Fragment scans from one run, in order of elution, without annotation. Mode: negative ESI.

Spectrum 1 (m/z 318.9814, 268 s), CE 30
258.9564 523
216.9962 192
202.0245 924
201.0237 461
176.9662 389
158.0395 245
98.0226 64
59.0146 999
41.9960 295

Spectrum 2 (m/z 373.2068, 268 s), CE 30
200.1343 551
130.0857 999

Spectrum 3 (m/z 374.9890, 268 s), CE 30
217.0021 999
173.0121 178
59.0141 163

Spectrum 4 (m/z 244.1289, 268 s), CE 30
143.0700 999

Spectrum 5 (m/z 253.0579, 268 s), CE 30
174.9349 700
171.0128 562
171.0011 649
130.9516 227
96.9674 260
78.9660 235
78.9574 999

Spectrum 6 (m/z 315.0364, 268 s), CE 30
254.9489 591
87.0061 138
80.9650 999
59.0147 171

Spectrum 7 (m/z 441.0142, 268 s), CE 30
359.0022 501
323.0936 297
217.0002 999
201.0218 305
59.0137 76

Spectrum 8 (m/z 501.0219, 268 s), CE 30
471.2756 170
427.2646 54
359.1492 148
359.0145 642
217.0013 999
201.0226 425
59.0137 60

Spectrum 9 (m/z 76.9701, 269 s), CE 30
76.9687 689
59.9692 999

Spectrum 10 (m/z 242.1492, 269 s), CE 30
171.1160 582
61.9902 999
59.0131 72
41.9978 152

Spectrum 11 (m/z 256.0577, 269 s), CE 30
59.0131 999

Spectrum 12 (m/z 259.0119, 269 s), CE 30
222.9872 541
159.0191 366
138.9687 256
96.9590 999
79.9571 130
59.0185 111
42.0024 188

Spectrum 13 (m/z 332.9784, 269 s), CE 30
296.9472 629
217.0014 999
174.9927 932
132.9844 481
131.0094 179
59.0146 381

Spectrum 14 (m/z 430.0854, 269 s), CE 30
288.0769 999
288.0632 255
272.0961 558
217.0049 203
130.0865 229

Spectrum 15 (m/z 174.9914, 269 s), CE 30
68.9990 49
59.0153 999
57.9753 105

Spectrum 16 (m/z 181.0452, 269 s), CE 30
110.0565 999
68.0280 471
41.9993 740
41.0153 610

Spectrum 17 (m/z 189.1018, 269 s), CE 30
59.0142 999

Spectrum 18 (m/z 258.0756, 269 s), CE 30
130.0474 999

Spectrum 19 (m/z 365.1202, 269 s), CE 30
149.1078 999
126.0152 184
97.0296 322
82.0320 370

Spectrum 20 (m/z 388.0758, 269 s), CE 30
288.0682 999

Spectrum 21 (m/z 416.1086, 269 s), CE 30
272.1089 878
203.0170 337
198.0629 999
130.0842 135

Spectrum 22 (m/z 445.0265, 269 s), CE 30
445.2260 999

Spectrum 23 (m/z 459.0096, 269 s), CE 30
415.2343 79
415.1657 79
317.0073 999
301.0248 772
300.1024 67
298.9976 602
217.0084 228
216.9960 285
201.0264 411
184.0435 105
159.0142 268
115.0473 374

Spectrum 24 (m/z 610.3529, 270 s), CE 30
610.3582 999
610.3279 182

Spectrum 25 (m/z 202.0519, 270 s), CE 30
60.0195 90
59.0141 999

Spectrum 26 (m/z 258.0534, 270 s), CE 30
143.1169 999
114.0538 223
59.0153 641

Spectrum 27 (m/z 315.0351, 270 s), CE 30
255.2413 682
255.2278 273
173.0087 561
87.0087 319
80.9676 999

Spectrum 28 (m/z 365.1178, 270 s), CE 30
189.1028 816
126.0190 999
59.0146 608

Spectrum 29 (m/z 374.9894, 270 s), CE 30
217.0021 999
173.0122 238
156.9816 51
59.0144 110

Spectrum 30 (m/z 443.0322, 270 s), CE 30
312.0766 194
301.0305 999
301.0157 143
255.1325 263
217.0015 646
201.0145 155
159.0164 207
159.0086 173

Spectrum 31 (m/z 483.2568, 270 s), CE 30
325.1777 999

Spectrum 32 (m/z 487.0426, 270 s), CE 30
266.0599 999
201.0195 521

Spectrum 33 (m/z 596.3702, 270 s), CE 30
596.3780 999
518.9096 294
428.2916 535

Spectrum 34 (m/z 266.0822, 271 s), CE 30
230.0308 513
96.9589 999

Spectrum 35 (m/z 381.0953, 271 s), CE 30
260.9563 800
201.0339 702
149.1044 302
59.0153 999

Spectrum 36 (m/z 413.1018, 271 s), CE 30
129.0667 72
61.9888 999
59.0153 245

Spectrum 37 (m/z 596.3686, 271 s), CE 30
596.3766 182
596.3600 999
411.2798 176

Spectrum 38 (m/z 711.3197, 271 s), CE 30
711.3194 999
596.2507 203
431.1690 259

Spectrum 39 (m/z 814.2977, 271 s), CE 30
814.2880 999
538.2689 443

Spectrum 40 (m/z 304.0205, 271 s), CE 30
61.9889 999
59.0169 975

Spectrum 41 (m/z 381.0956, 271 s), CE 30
320.9694 443
260.9676 999
189.1048 850
149.1027 302
147.0953 450
59.0137 95

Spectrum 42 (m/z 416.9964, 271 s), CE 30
356.9863 999
256.9803 212
241.0088 821
59.0171 440

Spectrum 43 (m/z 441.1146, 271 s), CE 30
381.0927 871
363.1031 204
363.0782 306
359.0034 270
352.0658 469
323.0885 353
308.0606 564
306.0523 624
287.0647 181
253.9975 370
216.9999 999
201.0209 633
59.0163 247

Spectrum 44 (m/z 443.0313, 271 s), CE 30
301.0233 535
217.0054 999
159.0158 699

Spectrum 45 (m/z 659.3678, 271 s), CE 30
596.3586 999
61.9919 161

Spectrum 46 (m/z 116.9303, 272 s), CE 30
99.9254 999

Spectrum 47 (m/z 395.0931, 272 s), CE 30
316.9507 754
292.9571 167
274.9412 999
236.9973 150
61.9890 231
59.0153 100

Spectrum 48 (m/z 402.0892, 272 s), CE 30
242.0575 180
184.0569 548
139.0318 91
113.0169 164
61.9894 999

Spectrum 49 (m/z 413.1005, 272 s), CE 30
383.1808 187
61.9880 999

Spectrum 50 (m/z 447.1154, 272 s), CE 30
365.1260 999

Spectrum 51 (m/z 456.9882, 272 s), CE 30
374.9843 202
217.0018 999
201.0255 222

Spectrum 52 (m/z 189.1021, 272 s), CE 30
59.0120 999

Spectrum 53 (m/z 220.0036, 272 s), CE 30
60.9930 203
59.0136 999
57.9774 396

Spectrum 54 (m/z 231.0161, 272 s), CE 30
59.0153 999

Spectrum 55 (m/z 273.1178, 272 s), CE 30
172.9644 405
131.0891 882
130.0907 176
61.9894 243
59.0169 355
41.9992 999

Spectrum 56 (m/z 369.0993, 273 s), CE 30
342.0975 706
171.0038 999
135.0548 444

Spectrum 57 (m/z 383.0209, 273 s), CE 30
301.0123 687
294.9178 680
159.0199 999
159.0081 999
59.0137 913

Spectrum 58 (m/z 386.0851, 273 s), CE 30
130.0891 999
59.0147 404

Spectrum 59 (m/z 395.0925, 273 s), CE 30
292.9510 258
274.9359 999
61.9877 474
59.0160 145

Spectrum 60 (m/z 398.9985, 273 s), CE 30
298.9926 809
217.0094 743
179.0567 482
159.0113 999
89.0210 340
59.0153 526

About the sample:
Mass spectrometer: ABI Sciex 6600 TripleTOF
Sample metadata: run type: pooled QC; method: HILIC, negative mode; chromatography: HILIC; ACQUITY UPLC BEH Amide (100 x 2.1mm,1.7um); material: Holobiont; sample source: holobiont
Project: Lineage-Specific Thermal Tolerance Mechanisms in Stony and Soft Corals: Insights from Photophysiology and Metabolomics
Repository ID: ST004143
